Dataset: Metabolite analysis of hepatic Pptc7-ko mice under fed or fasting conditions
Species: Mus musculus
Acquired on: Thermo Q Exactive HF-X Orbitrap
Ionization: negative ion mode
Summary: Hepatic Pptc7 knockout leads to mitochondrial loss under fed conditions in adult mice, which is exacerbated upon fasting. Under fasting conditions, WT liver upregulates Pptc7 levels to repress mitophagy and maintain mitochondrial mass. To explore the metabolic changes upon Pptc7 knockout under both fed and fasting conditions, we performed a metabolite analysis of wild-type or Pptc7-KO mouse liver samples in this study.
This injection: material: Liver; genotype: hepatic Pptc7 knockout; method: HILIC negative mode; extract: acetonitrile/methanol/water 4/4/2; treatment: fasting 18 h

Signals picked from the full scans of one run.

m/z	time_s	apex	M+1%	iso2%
184.0094	518	8.3e5	-	-
147.9620	518	7.3e5	-	-
140.9855	519	1.0e6	-	-
114.9353	519	1.3e6	-	-
128.0343	521	1.8e6	-	-
79.9563	521	8.8e5	-	-
116.0244	521	2.0e6	-	-
127.0003	522	3.4e6	-	-
202.9867	522	6.5e5	-	-
85.0032	523	9.7e5	-	-
199.0370	524	1.5e6	-	-
235.9733	525	5.8e6	-	-
305.0227	525	1.5e6	-	-
223.0195	525	5.6e6	-	-
85.0033	526	1.1e6	-	-
141.1268	526	7.1e5	-	-
116.0244	527	2.0e6	-	-
120.0373	527	1.7e6	-	-
116.9714	527	9.3e5	-	-
119.9459	528	1.2e6	-	-
143.9904	531	3.4e6	-	-
230.0464	532	1.2e6	9	-
244.0670	532	3.3e6	6	-
217.0477	532	2.1e6	-	-
84.9501	532	1.4e6	-	-
114.9352	532	1.2e6	-	-
199.0370	532	9.9e5	-	-
141.0476	532	8.0e5	-	-
182.0743	532	7.3e5	22	-
160.0606	533	3.8e6	8	-
85.0033	533	9.5e5	-	-
219.0449	533	7.9e5	-	-
119.9460	536	1.2e6	-	-
158.9880	536	6.2e5	-	-
132.8669	538	2.0e6	-	-
114.9352	538	1.1e6	-	-
139.9837	539	4.7e6	-	-
224.9617	539	8.8e5	-	-
79.9563	539	8.3e5	-	-
283.0283	540	2.7e6	17	-
313.9307	540	2.3e6	-	-
116.0244	540	1.8e6	10	-
75.0077	540	1.7e6	-	-
234.9754	540	1.6e6	-	-
381.0090	540	1.6e6	11	-
456.9950	540	7.5e5	-	-
160.0606	541	2.5e6	6	-
359.0145	541	1.5e6	-	-
99.0077	542	1.3e6	-	-
141.1268	542	6.7e5	-	-
201.0133	542	1.0e6	-	-
74.0237	543	1.2e6	-	-
198.0377	543	7.0e5	-	-
140.9850	543	1.1e6	-	-
140.9073	546	2.9e6	5	-
141.1232	546	2.6e6	4	-
116.0244	546	2.0e6	-	-
217.2073	546	6.7e5	-	-
118.9496	546	6.5e5	-	-
120.0373	546	1.6e6	-	-
146.0813	547	1.1e6	-	-
114.9352	547	1.1e6	-	-
143.0202	547	1.5e6	-	-
101.0233	547	1.1e6	-	-
374.9919	548	2.1e6	-	-
220.9954	548	1.3e6	-	-
99.0077	548	1.2e6	-	-
116.0343	550	5.9e6	4	-
116.0245	550	1.9e6	-	-
85.0033	550	1.1e6	-	-
74.0237	550	1.0e6	-	-
140.9866	551	7.7e5	-	-
84.9501	551	1.9e6	-	-
114.9352	551	8.0e5	-	-
79.9563	551	7.8e5	-	-
108.9955	551	7.1e5	-	-
124.0064	551	6.7e5	-	-
274.0608	553	2.3e6	12	-
75.0077	553	1.8e6	-	-
198.0741	554	3.6e6	9	-
258.0831	554	9.0e5	16	-
212.0590	554	7.7e5	-	-
296.1348	554	2.0e6	16	-
85.0032	554	1.1e6	-	-
146.0449	555	5.8e6	5	-
102.0550	555	6.4e5	-	-
135.9700	555	9.2e5	-	-
152.9949	556	2.8e6	-	-
85.0284	556	1.2e6	-	-
114.9353	556	9.1e5	-	-
165.0331	556	6.3e5	-	-
71.0127	557	4.4e6	-	-
238.0928	557	2.5e6	-	-
116.0244	557	1.9e6	-	-
84.9501	557	1.8e6	-	-
216.7950	557	8.2e5	-	-
143.0339	557	2.3e6	-	-
308.0985	558	7.0e5	-	-
222.1342	558	3.8e6	-	-
84.9501	558	1.7e6	-	-
